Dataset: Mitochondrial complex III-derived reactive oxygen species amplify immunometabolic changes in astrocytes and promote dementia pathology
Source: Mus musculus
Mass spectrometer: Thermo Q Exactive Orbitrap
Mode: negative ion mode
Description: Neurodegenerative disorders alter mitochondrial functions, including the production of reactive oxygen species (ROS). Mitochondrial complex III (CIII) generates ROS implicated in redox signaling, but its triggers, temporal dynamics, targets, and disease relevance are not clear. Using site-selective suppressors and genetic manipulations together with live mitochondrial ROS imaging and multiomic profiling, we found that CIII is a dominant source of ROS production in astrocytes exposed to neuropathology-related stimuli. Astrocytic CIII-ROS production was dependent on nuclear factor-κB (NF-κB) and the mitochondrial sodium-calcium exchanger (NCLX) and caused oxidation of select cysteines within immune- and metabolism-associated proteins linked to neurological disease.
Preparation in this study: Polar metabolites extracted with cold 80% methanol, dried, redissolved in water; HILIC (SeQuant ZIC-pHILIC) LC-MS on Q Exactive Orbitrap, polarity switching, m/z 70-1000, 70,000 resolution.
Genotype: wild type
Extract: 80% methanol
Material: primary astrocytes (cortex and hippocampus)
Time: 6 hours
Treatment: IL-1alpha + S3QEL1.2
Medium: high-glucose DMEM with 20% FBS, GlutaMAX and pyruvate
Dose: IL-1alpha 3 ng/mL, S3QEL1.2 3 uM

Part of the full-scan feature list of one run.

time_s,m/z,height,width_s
380,192.990,1.0e5,16
380,321.019,6.4e4,13
380,157.013,5.4e4,16
380,381.027,4.1e4,16
380,293.052,3.9e4,11
381,217.034,2.5e5,16
381,299.037,1.1e5,13
381,359.046,7.9e4,15
381,217.022,4.4e4,16
382,122.025,3.8e5,17
382,277.043,4.5e4,15
382,136.028,3.3e4,15
384,381.005,3.6e4,69
384,345.015,3.2e4,96
385,365.031,2.4e5,66
385,500.657,4.1e4,27
385,448.037,3.0e4,37
385,342.966,2.9e4,51
386,99.006,2.8e5,234
386,222.044,2.9e4,16
386,529.037,2.8e4,49
388,92.975,1.9e5,112
388,285.026,8.4e4,59
388,305.023,8.0e4,63
388,425.040,6.6e4,33
388,242.013,5.6e4,18
388,299.002,3.7e4,58
388,507.043,2.9e4,32
389,343.037,1.0e5,41
389,447.034,1.0e5,50
389,260.963,4.5e4,51
389,238.981,4.2e4,52
390,236.992,1.5e5,113
390,234.976,8.6e4,13
390,204.000,6.6e4,82
390,231.978,4.7e4,5
390,145.098,4.2e4,117
390,236.971,3.5e4,7
390,141.022,2.8e4,81
391,204.065,2.9e5,26
391,226.083,6.8e4,15
391,282.957,3.2e4,80
394,147.045,3.3e5,5
394,357.061,2.3e5,10
395,162.023,2.0e5,13
395,274.036,7.0e4,11
395,220.065,6.4e4,13
395,178.027,5.4e4,13
395,552.092,5.3e4,21
395,277.011,5.2e4,15
395,192.024,3.8e4,8
395,142.025,3.1e4,274
397,188.093,9.7e4,11
397,211.061,9.0e4,11
397,255.029,7.5e4,11
397,385.074,4.8e4,10
397,214.015,4.6e4,11
397,193.033,3.6e4,12
397,141.012,3.1e4,63
398,164.064,3.3e5,9
398,158.046,3.1e5,14
398,227.997,9.3e4,19
398,448.095,4.0e4,18
398,344.038,3.7e4,54
399,388.086,3.1e5,18
399,470.089,1.2e5,21
399,164.061,1.0e5,16
400,164.059,7.2e4,15
400,171.041,3.0e4,288
400,210.931,2.8e4,28
401,351.132,3.2e5,15
401,411.141,2.5e5,12
401,186.041,2.5e5,12
401,328.077,1.5e5,13
401,286.067,8.5e4,16
401,262.048,7.5e4,15
401,261.038,7.0e4,15
401,433.135,5.8e4,10
401,172.830,3.5e4,7
401,329.150,3.1e4,6
403,101.024,3.7e5,7
403,222.030,2.7e5,20
403,107.050,1.5e5,17
403,493.144,1.3e5,12
403,260.059,6.8e4,10
403,282.038,6.4e4,13
403,194.906,6.1e4,30
403,72.009,5.0e4,17
403,471.091,4.9e4,17
403,180.052,4.3e4,13
403,200.048,3.9e4,10
403,135.066,3.9e4,28
403,598.201,3.2e4,8
403,120.020,3.0e4,66
404,249.049,2.7e5,18
404,165.069,2.6e5,12
404,575.147,6.8e4,12
404,410.081,4.6e4,18
404,252.087,4.1e4,12
404,267.123,3.6e4,13
